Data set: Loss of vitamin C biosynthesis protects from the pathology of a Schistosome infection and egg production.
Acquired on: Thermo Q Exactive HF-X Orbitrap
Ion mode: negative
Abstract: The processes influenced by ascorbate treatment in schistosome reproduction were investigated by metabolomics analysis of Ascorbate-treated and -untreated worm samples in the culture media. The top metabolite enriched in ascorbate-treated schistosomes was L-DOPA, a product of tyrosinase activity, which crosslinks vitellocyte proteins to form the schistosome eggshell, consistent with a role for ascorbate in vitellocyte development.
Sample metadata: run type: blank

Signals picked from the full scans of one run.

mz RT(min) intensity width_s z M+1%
283.030 8.61 1.0e5 13 - -
204.971 8.61 9.1e4 26 - -
154.966 8.61 8.7e4 12 - -
354.994 8.61 7.7e4 14 - -
313.053 8.61 7.2e4 16 - -
286.974 8.61 5.4e4 20 - -
168.050 8.61 5.2e4 15 - -
161.046 8.62 5.1e5 13 - -
121.005 8.62 3.1e5 6 - -
246.981 8.62 2.1e5 10 - -
165.006 8.62 1.5e5 27 - -
165.011 8.62 1.2e5 26 - -
352.997 8.62 1.2e5 14 - -
125.024 8.62 1.1e5 16 - -
284.978 8.62 7.3e4 21 - -
279.233 8.62 7.2e4 33 - -
248.057 8.62 5.6e4 20 - -
162.020 8.62 4.7e4 29 - -
353.028 8.64 9.7e4 16 - -
360.932 8.64 5.2e4 27 - -
166.025 8.66 2.0e5 10 - -
164.072 8.66 8.2e4 20 - -
440.883 8.66 4.9e4 27 - -
274.105 8.70 1.4e5 9 - -
123.009 8.70 4.6e4 33 - -
338.985 8.72 9.1e4 21 - -
155.038 8.72 8.8e4 12 - -
285.271 8.72 8.2e4 16 - -
119.038 8.72 5.4e4 10 - -
282.071 8.72 4.9e4 6 - -
93.035 8.74 4.5e5 12 1 9
77.040 8.74 2.1e5 12 - -
100.986 8.74 1.9e5 26 - -
260.089 8.74 1.8e5 33 - -
166.062 8.74 1.2e5 19 - -
114.936 8.74 8.8e4 8 - -
416.962 8.74 6.4e4 17 - -
318.922 8.74 6.1e4 35 - -
138.987 8.74 5.9e4 17 - -
298.886 8.74 4.7e4 16 - -
85.004 8.76 2.2e5 14 - -
187.001 8.76 1.5e5 21 - -
137.996 8.76 1.2e5 12 - -
269.005 8.76 1.2e5 6 - -
154.966 8.76 9.1e4 15 - -
90.010 8.76 6.0e4 12 - -
247.022 8.76 5.5e4 14 - -
300.492 8.76 5.5e4 29 - -
154.014 8.76 5.4e4 19 - -
202.975 8.76 5.1e4 7 - -
202.029 8.76 4.6e4 9 - -
73.029 8.78 4.4e5 20 - -
121.027 8.78 2.2e5 13 - -
119.037 8.78 2.1e5 13 - -
343.995 8.78 1.1e5 14 - -
202.120 8.78 8.8e4 9 - -
274.141 8.78 7.9e4 7 - -
219.062 8.78 7.3e4 7 - -
90.971 8.78 6.6e4 13 - -
141.056 8.78 5.7e4 15 - -
94.998 8.78 5.0e4 41 - -
123.034 8.82 1.1e5 13 - -
374.132 8.82 7.4e4 10 - -
164.994 8.82 4.8e4 17 - -
165.032 8.84 2.4e5 5 - -
374.157 8.84 1.4e5 9 - -
160.949 8.84 7.5e4 9 - -
123.056 8.84 7.2e4 27 - -
240.970 8.84 6.7e4 34 - -
234.922 8.84 6.2e4 15 - -
165.023 8.86 8.4e5 7 - -
174.041 8.86 5.7e5 6 - -
78.959 8.86 5.1e5 9 - -
175.025 8.86 2.1e5 9 - -
121.032 8.86 2.1e5 13 - -
178.973 8.86 2.0e5 8 - -
174.947 8.86 1.1e5 14 - -
179.035 8.86 1.0e5 7 - -
157.062 8.86 6.7e4 26 - -
194.946 8.86 6.3e4 5 - -
164.463 8.86 4.8e4 17 - -
164.979 8.88 9.0e5 12 1 11
165.022 8.88 8.8e5 5 - -
165.015 8.88 8.4e5 7 - -
134.047 8.88 5.6e5 26 - -
103.004 8.88 4.3e5 12 - -
121.054 8.88 4.0e5 9 - -
121.004 8.88 3.1e5 22 - -
165.026 8.88 2.4e5 12 - -
269.249 8.88 9.8e4 8 - -
156.067 8.88 9.2e4 7 - -
162.020 8.88 6.8e4 5 - -
300.883 8.88 5.7e4 8 - -
160.025 8.88 4.9e4 14 - -
156.030 8.90 6.2e4 19 - -
352.997 8.91 1.6e5 13 - -
354.994 8.91 1.1e5 10 - -
356.993 8.91 6.9e4 9 - -
255.241 8.91 5.0e4 17 - -
348.001 9.01 1.6e5 7 - -
154.966 9.01 7.7e4 8 - -
151.061 9.01 7.4e4 29 - -
145.014 9.03 5.0e5 9 - -
93.035 9.03 2.7e5 49 - -
156.999 9.03 2.4e5 334 - -
159.030 9.03 1.5e5 23 - -
165.034 9.03 1.4e5 6 - -
347.003 9.03 8.3e4 7 - -
114.980 9.03 7.1e4 8 - -
283.353 9.03 6.4e4 38 - -
374.132 9.03 6.1e4 10 - -
286.916 9.03 6.0e4 38 - -
90.028 9.03 6.0e4 12 - -
360.932 9.03 5.7e4 9 - -
72.993 9.05 1.0e5 49 - -
155.037 9.05 8.5e4 26 - -
352.105 9.05 5.9e4 116 - -
335.902 9.05 5.0e4 20 - -
77.040 9.07 1.3e5 12 - -
164.981 9.09 5.1e5 10 - -
73.029 9.09 4.8e5 91 - -
165.031 9.09 1.2e5 16 - -
164.072 9.09 1.1e5 35 - -
278.929 9.09 7.5e4 84 - -
127.051 9.09 5.6e4 49 - -
137.044 9.09 5.5e4 12 - -
283.192 9.09 5.4e4 30 - -
141.030 9.09 4.7e4 24 - -
168.989 9.11 1.2e6 114 - -
154.947 9.11 7.2e5 71 - -
112.040 9.11 1.9e5 21 - -
219.062 9.11 1.2e5 8 - -
196.065 9.11 9.5e4 10 - -
254.961 9.11 9.1e4 7 - -
263.013 9.11 7.6e4 6 - -
144.067 9.11 7.1e4 22 - -
112.004 9.11 5.8e4 66 - -
234.976 9.11 5.7e4 50 - -
139.975 9.11 5.3e4 9 - -
356.898 9.11 5.3e4 8 - -
233.979 9.11 5.0e4 72 - -
158.127 9.11 4.6e4 28 - -
269.249 9.13 1.3e5 7 - -
237.092 9.13 1.1e5 10 - -
225.437 9.13 1.0e5 49 - -
289.116 9.13 1.0e5 6 - -
158.082 9.13 7.1e4 29 - -
140.986 9.13 6.6e4 12 - -
124.004 9.13 5.1e4 16 - -
257.240 9.15 1.6e5 27 - -
121.039 9.15 8.7e4 16 - -
125.024 9.15 7.9e4 20 - -
141.056 9.15 6.7e4 13 - -
140.072 9.15 5.9e4 8 - -
426.022 9.19 9.1e4 17 - -
137.967 9.19 7.5e4 45 - -
314.966 9.19 6.6e4 10 - -
78.959 9.21 9.2e5 24 - -
164.979 9.21 6.8e5 13 - -
165.058 9.21 6.4e5 10 - -
74.025 9.21 4.3e5 116 - -
174.947 9.21 2.0e5 26 - -
194.947 9.21 8.2e4 30 - -
216.928 9.21 5.1e4 16 - -
166.014 9.21 4.7e4 7 - -
115.004 9.22 4.8e5 10 - -
175.025 9.22 4.1e5 7 1 8
77.040 9.22 1.7e5 10 - -
137.024 9.22 1.7e5 27 - -
165.008 9.22 1.4e5 20 - -
236.988 9.22 1.3e5 8 - -
179.035 9.22 1.3e5 9 - -
260.976 9.22 1.1e5 24 - -
165.036 9.22 1.1e5 10 - -
140.985 9.22 7.4e4 22 - -
192.023 9.22 6.6e4 14 - -
172.106 9.22 5.8e4 68 - -
166.018 9.22 5.8e4 12 - -
155.071 9.22 5.7e4 17 - -
84.991 9.22 5.4e4 26 - -
141.924 9.22 5.3e4 17 - -
181.014 9.24 2.7e5 17 - -
156.005 9.24 1.6e5 202 - -
137.996 9.24 1.4e5 77 - -
160.025 9.24 1.3e5 7 - -
100.004 9.24 7.5e4 8 - -
96.987 9.24 5.6e4 9 - -
154.015 9.24 5.5e4 55 - -
87.010 9.24 5.3e4 15 - -
152.035 9.24 5.1e4 16 - -
139.976 9.24 5.0e4 45 - -
374.157 9.24 4.7e4 13 - -
178.973 9.26 2.9e5 28 - -
298.932 9.26 1.3e5 22 - -
241.181 9.26 6.7e4 22 - -
314.906 9.26 6.2e4 23 - -
364.961 9.26 5.7e4 17 - -
380.935 9.26 5.5e4 27 - -
396.909 9.26 4.9e4 17 - -
76.970 9.28 2.3e5 89 - -
95.980 9.28 1.4e5 78 - -
124.004 9.28 7.2e4 6 - -
233.924 9.28 7.2e4 24 - -
127.076 9.28 6.0e4 19 - -
154.051 9.28 5.0e4 34 - -
180.088 9.28 5.0e4 49 - -
164.981 9.30 6.2e5 8 - -
165.015 9.30 5.2e5 13 - -
121.005 9.30 1.7e5 23 - -
154.998 9.30 6.8e4 8 - -
94.030 9.30 6.7e4 24 - -
233.155 9.30 6.7e4 20 - -
132.868 9.30 4.9e4 20 - -
154.062 9.32 7.5e5 87 - -
227.202 9.32 2.0e5 333 1 23
282.958 9.32 1.2e5 22 - -
255.308 9.32 1.1e5 17 - -
155.037 9.32 7.4e4 31 - -
130.957 9.32 7.1e4 30 - -
174.962 9.32 5.6e4 27 - -
418.902 9.32 5.4e4 38 - -
166.015 9.34 9.0e4 7 - -
271.228 9.34 6.5e4 29 - -
156.030 9.34 6.0e4 31 - -
335.902 9.34 5.0e4 19 - -
121.039 9.36 1.0e5 7 - -
140.035 9.36 9.5e4 15 - -
301.879 9.36 6.6e4 14 - -
238.109 9.36 6.2e4 44 - -
127.040 9.36 5.8e4 36 - -
299.882 9.36 4.9e4 19 - -
116.934 9.36 4.8e4 20 - -
165.040 9.36 4.7e4 31 - -
165.009 9.38 9.0e4 6 - -
255.225 9.38 8.7e4 56 - -
211.931 9.38 5.4e4 19 - -
360.932 9.38 4.7e4 16 - -
145.014 9.40 8.5e5 8 - -
165.015 9.40 4.5e5 6 - -
283.255 9.40 6.9e4 29 - -
204.913 9.40 6.6e4 30 - -
202.029 9.40 5.3e4 6 - -
103.004 9.42 6.9e5 9 - -
165.005 9.42 8.6e4 12 - -
165.067 9.42 7.8e4 28 - -
155.947 9.42 7.5e4 34 - -
101.026 9.42 6.8e4 29 - -
300.492 9.42 4.6e4 29 - -
100.986 9.44 2.0e5 91 - -
121.033 9.44 6.9e4 13 - -
370.882 9.44 4.6e4 10 - -
165.058 9.46 6.5e5 17 - -
77.040 9.46 1.3e5 20 - -
123.009 9.46 6.0e4 23 - -
407.902 9.46 4.9e4 8 - -
306.077 9.46 4.7e4 14 - -
165.015 9.50 3.9e5 14 - -
165.033 9.50 1.2e5 20 - -
152.986 9.50 6.6e4 10 - -
89.024 9.51 1.3e6 3 - -
121.039 9.51 9.5e4 8 - -
90.971 9.51 5.2e4 41 - -
374.157 9.51 5.2e4 7 - -
269.005 9.51 4.9e4 55 - -
154.087 9.51 4.8e4 73 - -
236.988 9.53 2.1e5 8 - -
314.965 9.53 1.0e5 10 - -
121.039 9.53 7.7e4 24 - -
391.021 9.53 6.5e4 92 - -
167.058 9.53 5.2e4 52 - -
115.004 9.55 6.5e5 10 1 4
158.970 9.55 1.8e5 63 - -
235.992 9.55 4.7e4 10 - -
165.011 9.57 8.6e4 16 - -
328.985 9.57 8.1e4 55 - -
123.056 9.57 7.9e4 24 - -
300.883 9.57 5.9e4 46 - -
154.065 9.57 5.0e4 79 - -
222.028 9.57 4.9e4 12 - -
231.941 9.57 4.8e4 14 - -
164.980 9.59 6.5e5 16 - -
98.967 9.61 1.1e5 45 - -
124.004 9.61 5.4e4 19 - -
140.072 9.61 5.0e4 22 - -
239.140 9.61 4.7e4 70 - -
132.923 9.63 1.6e5 48 - -
165.030 9.63 9.2e4 13 - -
174.829 9.63 5.1e4 14 - -
164.035 9.63 5.0e4 96 - -
199.969 9.65 1.1e6 10 1 4
165.059 9.65 5.9e5 15 1 9
172.830 9.65 1.2e5 56 - -
144.067 9.65 7.0e4 52 - -
305.023 9.65 5.3e4 39 - -
234.922 9.65 5.3e4 35 - -
132.868 9.65 4.9e4 19 - -
119.059 9.67 1.4e5 9 - -
360.932 9.67 5.2e4 34 - -
440.883 9.67 5.0e4 68 - -
210.008 9.67 5.0e4 8 - -
339.928 9.67 4.8e4 36 - -
88.004 9.69 2.3e5 334 - -
204.971 9.69 1.1e5 71 - -
255.309 9.69 8.7e4 19 - -
155.038 9.69 7.9e4 24 - -
141.048 9.69 7.7e4 19 - -
283.257 9.69 6.4e4 20 - -
141.056 9.69 5.0e4 48 - -
168.050 9.69 4.9e4 57 - -
220.887 9.71 8.8e4 33 - -
302.891 9.71 7.1e4 10 - -
145.087 9.71 6.2e4 8 - -
156.944 9.71 5.4e4 57 - -
125.036 9.71 5.2e4 57 - -
87.045 9.73 5.5e5 71 - -
165.023 9.73 3.2e5 23 - -
255.237 9.73 2.2e5 17 - -
262.955 9.73 1.8e5 100 - -
204.913 9.73 6.0e4 46 - -
456.857 9.73 5.9e4 30 - -
165.015 9.75 3.1e5 19 - -
119.011 9.75 1.6e5 12 - -
168.836 9.75 1.3e5 50 - -
121.026 9.75 8.1e4 20 - -
116.959 9.75 5.1e4 56 - -
99.007 9.77 6.1e5 3 - -
119.037 9.77 2.5e5 8 - -
170.833 9.77 2.3e5 55 - -
90.010 9.77 5.2e4 8 - -
135.030 9.79 1.8e5 14 - -
255.157 9.79 9.1e4 31 - -
77.040 9.79 8.7e4 6 - -
280.958 9.79 5.8e4 57 - -
96.970 9.80 1.1e6 29 - -
115.076 9.80 2.7e5 339 - -
181.009 9.80 2.7e5 89 - -
220.945 9.80 1.8e5 59 - -
129.092 9.80 1.3e5 24 - -
139.043 9.80 1.2e5 10 - -
157.994 9.80 9.1e4 29 - -
142.996 9.82 1.6e5 232 - -
182.997 9.82 8.2e4 19 - -
165.033 9.82 7.1e4 57 - -
141.013 9.82 5.6e4 72 - -
233.155 9.82 4.9e4 34 - -
124.004 9.82 4.7e4 39 - -
94.963 9.82 4.6e4 87 - -
212.075 9.84 1.5e5 162 - -
152.986 9.84 9.9e4 9 - -
362.906 9.84 6.4e4 23 - -
155.066 9.84 6.3e4 43 - -
169.087 9.84 5.9e4 34 - -
236.919 9.86 7.2e4 34 - -
162.020 9.86 5.0e4 75 - -
165.058 9.88 4.2e5 7 - -
119.059 9.88 1.6e5 10 - -
344.958 9.88 1.0e5 43 - -
155.037 9.88 7.2e4 12 - -
257.925 9.88 6.5e4 58 - -
99.009 9.94 1.2e5 24 - -
310.902 9.94 5.3e4 56 - -
89.024 9.96 1.3e6 6 - -
147.030 9.96 9.3e4 39 - -
88.042 9.96 5.6e4 67 - -
257.240 9.98 1.2e5 60 - -
160.949 9.98 7.6e4 74 - -
418.902 9.98 7.3e4 35 - -
283.255 9.98 6.6e4 52 - -
286.917 9.98 6.3e4 34 - -
283.176 9.98 6.1e4 100 - -
375.116 10.00 1.3e5 14 - -
77.040 10.00 1.1e5 13 - -
164.980 10.02 4.1e5 7 - -
238.994 10.02 7.8e4 71 - -
196.984 10.02 7.4e4 88 - -
99.045 10.02 6.3e4 43 - -
174.962 10.02 5.7e4 13 - -
80.012 10.02 5.6e4 29 - -
87.010 10.02 4.7e4 8 - -
356.898 10.04 6.5e4 43 - -
87.020 10.04 4.6e4 20 - -
165.058 10.06 3.9e5 8 - -
165.015 10.06 2.8e5 13 - -
119.033 10.06 7.5e4 21 - -
200.986 10.06 6.4e4 21 - -
174.829 10.06 5.9e4 13 - -
158.009 10.06 5.7e4 21 - -
121.039 10.08 9.7e4 19 - -
94.994 10.08 7.8e4 29 - -
119.032 10.08 6.9e4 22 - -
286.974 10.08 6.2e4 15 - -
127.051 10.08 5.3e4 13 - -
241.980 10.08 4.6e4 15 - -
164.980 10.09 4.3e5 5 - -
141.019 10.09 5.8e4 8 - -
370.881 10.09 5.2e4 14 - -
191.056 10.09 5.1e4 15 - -
113.061 10.11 7.1e4 16 - -
89.024 10.13 1.3e6 9 1 4
166.054 10.13 6.8e5 236 - -
